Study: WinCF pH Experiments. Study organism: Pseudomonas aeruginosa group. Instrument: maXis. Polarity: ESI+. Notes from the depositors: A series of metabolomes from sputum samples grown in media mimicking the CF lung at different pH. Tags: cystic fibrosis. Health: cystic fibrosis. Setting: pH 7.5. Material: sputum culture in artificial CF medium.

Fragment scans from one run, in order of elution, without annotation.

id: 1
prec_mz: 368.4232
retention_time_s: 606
mass_to_charge: [132.0979, 142.1232, 149.1344, 161.1370, 173.0391, 251.2134, 285.1479, 290.2490, 299.2031, 309.1874, 324.3228, 327.1627, 366.3409, 368.4234]
relInt: [12, 16, 12, 16, 14, 17, 12, 13, 12, 17, 16, 11, 12, 100]

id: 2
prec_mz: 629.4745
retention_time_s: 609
mass_to_charge: [180.1183, 285.3069, 301.2136, 317.2163, 321.2863, 335.2628, 339.2874, 366.3233, 371.2245, 373.2335, 375.2416, 483.5344, 627.3973, 629.4744]
relInt: [16, 11, 16, 14, 14, 15, 13, 11, 13, 22, 11, 11, 12, 100]

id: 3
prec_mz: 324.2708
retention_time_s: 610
mass_to_charge: [99.0181, 112.0262, 120.9925, 135.0828, 138.1051, 144.0831, 145.1061, 173.1287, 204.0780, 264.1587, 277.2196, 278.2994, 308.1235, 324.2737]
relInt: [8, 8, 8, 10, 9, 10, 9, 9, 8, 8, 8, 9, 8, 100]

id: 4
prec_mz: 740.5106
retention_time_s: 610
mass_to_charge: [120.9728, 164.0072, 193.1575, 198.8725, 363.1802, 419.2346, 438.4925, 475.2935, 556.5468, 601.5109, 695.4626, 738.5245, 738.5441, 738.8222]
relInt: [16, 100, 21, 17, 23, 31, 18, 40, 18, 21, 19, 22, 18, 17]

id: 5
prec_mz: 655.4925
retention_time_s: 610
mass_to_charge: [113.0802, 135.1290, 225.0760, 243.0960, 260.1634, 264.1296, 308.3329, 339.3022, 421.4140, 455.3935, 495.4345, 538.6069, 652.6165, 655.4924]
relInt: [20, 17, 20, 17, 25, 22, 21, 17, 24, 22, 22, 21, 19, 100]

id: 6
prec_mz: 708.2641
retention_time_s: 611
mass_to_charge: [165.0901, 184.0717, 185.0766, 193.1559, 271.2220, 419.2216, 438.5093, 667.2379, 668.2414, 669.2386, 670.2387, 685.2448, 706.5430, 708.2602]
relInt: [19, 100, 18, 34, 17, 37, 24, 96, 36, 37, 23, 30, 23, 21]

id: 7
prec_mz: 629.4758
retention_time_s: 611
mass_to_charge: [124.0935, 167.0548, 167.1165, 174.1579, 224.0715, 250.1472, 284.1225, 317.2062, 349.2245, 481.3813, 503.3585, 513.3931, 627.4622, 629.4800]
relInt: [14, 14, 18, 15, 13, 14, 16, 23, 14, 15, 14, 13, 18, 100]

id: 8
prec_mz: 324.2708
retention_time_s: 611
mass_to_charge: [93.0686, 95.0116, 109.0747, 121.0995, 159.0675, 176.1124, 186.2173, 199.0994, 201.1634, 211.1489, 227.0822, 231.1470, 241.1163, 324.2697]
relInt: [12, 15, 12, 13, 12, 16, 14, 12, 16, 15, 12, 13, 19, 100]

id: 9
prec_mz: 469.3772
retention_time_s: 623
mass_to_charge: [64.9865, 226.2499, 230.2471, 240.2682, 241.2669, 242.2519, 244.2681, 254.2892, 255.2918, 287.1709, 450.5178, 451.5009, 466.5338, 467.5405]
relInt: [37, 49, 53, 100, 36, 52, 81, 37, 36, 44, 49, 40, 41, 42]

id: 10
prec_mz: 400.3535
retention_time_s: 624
mass_to_charge: [77.8856, 119.0843, 125.0773, 132.0957, 143.0774, 156.1351, 172.1289, 175.1505, 181.1034, 258.2787, 284.2893, 297.3151, 337.3138, 400.3540]
relInt: [14, 14, 12, 13, 16, 16, 18, 14, 13, 14, 16, 14, 14, 100]

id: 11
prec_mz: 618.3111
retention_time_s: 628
mass_to_charge: [315.0642, 325.3119, 333.0670, 334.0722, 335.0645, 335.3446, 453.2087, 521.2182, 522.2264, 523.2188, 524.2233, 557.4529, 577.2773, 616.5529]
relInt: [7, 9, 50, 12, 18, 8, 8, 100, 19, 30, 8, 11, 9, 7]

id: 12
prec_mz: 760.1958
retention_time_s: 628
mass_to_charge: [184.0721, 223.0655, 224.0562, 281.0442, 297.0754, 300.0575, 308.1600, 355.0692, 356.0709, 357.0616, 371.0967, 372.0954, 438.5004, 510.5617]
relInt: [42, 31, 23, 17, 41, 17, 14, 100, 54, 15, 38, 41, 29, 24]
